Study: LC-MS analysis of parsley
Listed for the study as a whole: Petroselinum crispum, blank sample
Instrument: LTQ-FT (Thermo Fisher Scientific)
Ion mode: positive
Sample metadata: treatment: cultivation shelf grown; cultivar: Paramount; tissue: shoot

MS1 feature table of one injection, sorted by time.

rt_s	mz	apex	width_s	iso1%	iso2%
3370	935.234	7.0e4	27	38	19
3370	789.220	6.4e4	29	-	-
3370	643.218	6.2e4	21	30	-
3370	359.078	6.2e4	35	-	-
3370	605.210	5.6e4	29	-	-
3370	790.155	3.9e4	29	22	-
3370	1118.213	3.6e4	33	42	-
3370	1118.237	3.1e4	33	-	-
3370	964.819	3.0e4	45	-	-
3370	962.238	2.9e4	45	-	-
3370	517.715	2.8e4	48	-	-
3370	614.738	2.5e4	48	-	-
3370	967.414	2.4e4	45	-	-
3370	750.200	2.4e4	48	-	-
3370	576.190	2.4e4	33	28	-
3370	480.433	2.3e4	12	-	-
3370	516.971	2.3e4	48	-	-
3370	562.070	2.3e4	48	-	-
3370	1349.353	2.2e4	27	-	-
3370	1201.307	2.1e4	25	-	-
3370	959.670	2.1e4	45	-	-
3370	747.084	2.1e4	48	-	-
3370	1124.103	2.0e4	43	-	-
3370	561.193	1.9e4	48	-	-
3370	541.119	1.9e4	29	35	-
3370	502.269	1.9e4	9	-	-
3370	560.319	1.9e4	45	-	-
3370	481.133	1.8e4	50	-	-
3370	704.196	1.8e4	16	-	-
3370	442.001	1.8e4	16	-	-
3370	409.259	1.7e4	15	-	-
3370	563.832	1.7e4	45	-	-
3370	518.462	1.7e4	48	-	-
3370	1381.164	1.6e4	18	-	-
3370	1122.350	1.6e4	37	-	-
3370	147.044	1.5e4	10	-	-
3372	789.171	8.6e4	33	59	-
3372	613.880	3.7e4	12	-	-
3372	581.573	3.3e4	15	-	-
3372	552.494	3.2e4	18	-	-
3372	843.092	3.1e4	50	-	-
3372	690.612	3.0e4	20	-	-
3372	526.186	3.0e4	21	-	-
3372	649.990	2.9e4	24	-	-
3372	613.871	2.8e4	35	-	-
3372	413.092	2.6e4	33	18	-
3372	753.173	2.5e4	27	-	-
3372	789.266	2.1e4	17	-	-
3372	1349.338	1.9e4	16	-	-
3372	736.653	1.8e4	24	-	-
3372	807.175	1.6e4	25	-	-
3375	789.128	6.6e4	29	41	13
3375	1139.279	3.6e4	35	-	-
3375	1117.350	3.5e4	29	55	15
3375	772.188	2.6e4	35	29	-
3375	953.203	2.5e4	31	47	-
3375	1127.627	1.8e4	39	-	-
3375	480.426	1.8e4	40	-	-
3377	415.114	3.5e4	21	-	-
3377	953.183	2.8e4	33	47	-
3377	690.600	2.5e4	29	-	-
3377	562.156	2.5e4	33	-	-
3377	790.225	2.4e4	29	-	-
3377	576.140	2.3e4	37	27	-
3377	1120.601	2.1e4	39	-	-
3377	395.168	1.8e4	33	-	-
3379	590.191	9.8e4	31	23	-
3379	578.181	9.4e4	31	13	-
3379	396.094	7.8e4	31	9	-
3379	1117.235	4.5e4	35	-	-
3379	705.187	3.9e4	31	30	-
3379	629.202	2.8e4	27	-	-
3379	830.222	2.8e4	25	-	-
3379	543.144	2.4e4	25	-	-
3379	1001.233	2.0e4	27	54	-
3379	1183.196	1.7e4	27	65	-
3379	541.124	1.7e4	27	39	-
3379	1119.244	1.6e4	27	-	-
3379	846.066	1.6e4	48	-	-
3381	1347.342	8.0e4	27	64	-
3381	576.159	4.2e4	39	36	-
3381	589.123	1.7e4	27	31	-
3381	552.477	1.7e4	11	-	-
3381	526.170	1.6e4	10	-	-
3381	736.636	1.5e4	27	-	-
3383	790.175	6.5e4	29	23	-
3383	790.133	2.3e4	12	36	-
3383	1140.285	1.8e4	33	35	-
3383	789.255	1.8e4	25	27	-
3383	857.194	1.7e4	23	-	-
3385	1155.250	7.3e4	33	51	16
3385	613.887	2.1e4	12	-	-
3385	620.201	1.8e4	50	-	-
3385	649.998	1.7e4	12	-	-
3387	771.183	1.1e5	33	-	-
3391	598.108	5.3e4	48	-	-
3391	578.122	3.6e4	17	43	-
3391	1144.258	3.3e4	27	100	-
3393	586.108	1.0e5	13	43	-
3393	865.180	6.5e4	14	60	-
